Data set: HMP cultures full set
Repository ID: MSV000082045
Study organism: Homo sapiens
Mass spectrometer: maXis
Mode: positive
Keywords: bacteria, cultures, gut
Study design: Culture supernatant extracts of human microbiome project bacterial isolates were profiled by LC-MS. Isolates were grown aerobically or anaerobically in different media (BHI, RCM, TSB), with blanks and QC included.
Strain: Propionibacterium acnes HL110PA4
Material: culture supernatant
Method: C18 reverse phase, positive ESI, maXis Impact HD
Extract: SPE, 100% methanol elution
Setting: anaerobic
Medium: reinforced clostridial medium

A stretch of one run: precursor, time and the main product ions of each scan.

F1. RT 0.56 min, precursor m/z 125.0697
[84.9595, 14.2]
[99.9458, 4.0]
[100.9507, 6.6]
[102.9721, 8.4]
[108.0400, 4.5]
[125.0698, 100.0]

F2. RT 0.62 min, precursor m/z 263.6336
[84.0426, 61.0]
[86.0941, 13.7]
[102.0564, 21.5]
[107.0478, 7.8]
[110.0698, 100.0]
[120.0805, 13.7]
[133.0639, 7.8]
[138.0636, 12.3]
[143.1169, 16.6]
[166.0587, 13.0]
[172.0880, 9.7]
[199.1049, 20.8]
[209.0970, 9.9]
[211.1085, 12.3]
[215.1085, 8.5]
[217.0370, 8.0]
[227.1093, 23.9]
[239.0705, 7.8]

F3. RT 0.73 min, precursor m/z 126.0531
[81.0329, 11.0]
[84.9583, 65.1]
[111.9824, 8.3]
[115.9408, 15.5]
[116.9679, 8.0]
[126.0547, 100.0]

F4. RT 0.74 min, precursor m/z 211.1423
[85.0370, 6.2]
[86.0570, 17.3]
[86.0946, 29.0]
[87.0976, 6.2]
[110.0695, 7.0]
[110.0950, 7.0]
[113.0667, 6.8]
[126.0529, 6.8]
[135.0244, 6.6]
[138.1316, 9.8]
[139.1164, 6.2]
[143.9955, 6.2]
[170.0668, 8.1]
[171.0895, 7.5]
[183.1455, 10.9]
[188.0236, 6.8]
[191.0291, 9.2]
[211.1410, 100.0]

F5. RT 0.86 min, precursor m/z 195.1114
[84.0776, 1.7]
[98.0573, 12.8]
[100.0702, 1.7]
[116.0555, 1.2]
[124.1097, 1.6]
[128.0715, 1.9]
[134.0953, 1.5]
[134.9862, 1.6]
[135.0440, 3.2]
[141.0637, 1.9]
[141.1401, 1.6]
[141.9606, 2.0]
[142.9646, 1.3]
[154.0685, 3.1]
[169.1337, 4.2]
[172.0677, 1.6]
[190.0048, 2.3]
[195.1100, 100.0]

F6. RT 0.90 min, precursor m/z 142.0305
[84.9567, 2.4]
[87.0262, 2.5]
[90.9392, 2.4]
[97.0889, 2.6]
[99.0134, 2.8]
[99.9455, 10.8]
[100.0202, 12.7]
[100.9346, 2.6]
[101.0145, 10.0]
[102.9449, 5.6]
[112.9538, 4.3]
[113.9625, 5.4]
[114.0386, 2.2]
[114.0909, 4.5]
[125.0228, 4.6]
[131.9745, 2.8]
[132.9709, 2.9]
[142.0316, 100.0]

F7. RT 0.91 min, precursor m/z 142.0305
[88.9297, 4.1]
[90.9451, 14.9]
[98.0051, 7.4]
[99.0107, 4.0]
[99.9453, 5.2]
[100.0171, 12.6]
[101.0129, 24.3]
[102.9696, 5.4]
[106.9411, 5.2]
[107.9487, 7.9]
[112.9545, 4.1]
[113.0325, 3.8]
[113.9632, 4.1]
[118.9422, 2.9]
[118.9621, 4.7]
[125.9577, 4.1]
[131.9707, 6.5]
[142.0292, 100.0]

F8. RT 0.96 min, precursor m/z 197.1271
[84.0465, 6.5]
[84.9616, 7.5]
[86.0970, 5.6]
[125.1255, 4.9]
[129.0289, 8.4]
[136.9335, 7.1]
[137.0950, 5.2]
[153.0721, 8.2]
[153.9827, 4.7]
[154.0699, 16.3]
[160.0500, 6.5]
[169.1361, 10.1]
[170.1516, 5.4]
[171.9988, 5.6]
[174.9809, 6.2]
[176.0235, 6.2]
[176.0760, 7.7]
[197.1258, 100.0]

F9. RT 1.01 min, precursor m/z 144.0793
[84.9576, 16.4]
[99.0436, 6.0]
[101.0183, 3.9]
[110.0126, 5.2]
[115.0507, 4.3]
[117.0568, 5.0]
[123.0976, 5.4]
[124.0791, 3.5]
[127.0369, 10.4]
[128.0471, 7.9]
[144.0777, 100.0]

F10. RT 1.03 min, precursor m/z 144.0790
[84.9545, 7.2]
[86.0552, 2.1]
[91.0512, 6.0]
[97.0220, 3.8]
[98.0050, 4.0]
[101.0170, 17.2]
[102.9708, 5.0]
[115.0546, 5.8]
[117.0551, 11.0]
[118.0691, 3.6]
[118.9573, 2.4]
[120.9536, 5.0]
[122.0141, 3.6]
[128.0440, 4.8]
[133.0251, 3.6]
[134.0563, 4.0]
[144.0791, 100.0]

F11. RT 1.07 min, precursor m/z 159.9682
[88.0240, 10.8]
[100.9439, 7.0]
[115.0217, 7.7]
[117.0493, 11.2]
[117.9986, 11.2]
[118.0655, 7.7]
[128.9258, 9.1]
[128.9618, 8.4]
[130.9592, 8.7]
[134.0119, 8.7]
[137.0371, 20.6]
[141.9608, 10.1]
[143.0138, 100.0]
[144.0173, 9.1]
[144.0785, 29.0]
[147.0402, 12.9]
[148.9777, 9.8]
[159.9671, 10.5]

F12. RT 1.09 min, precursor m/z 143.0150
[81.0691, 6.8]
[86.0947, 5.6]
[87.0264, 6.3]
[89.9424, 6.5]
[90.9435, 17.2]
[91.9513, 5.8]
[107.9476, 6.8]
[112.9554, 5.6]
[113.9570, 10.9]
[115.0194, 5.6]
[115.0510, 6.0]
[115.0824, 5.8]
[118.9503, 6.8]
[126.0556, 5.6]
[130.0242, 6.3]
[131.9660, 5.6]
[135.9681, 6.0]
[143.0152, 100.0]
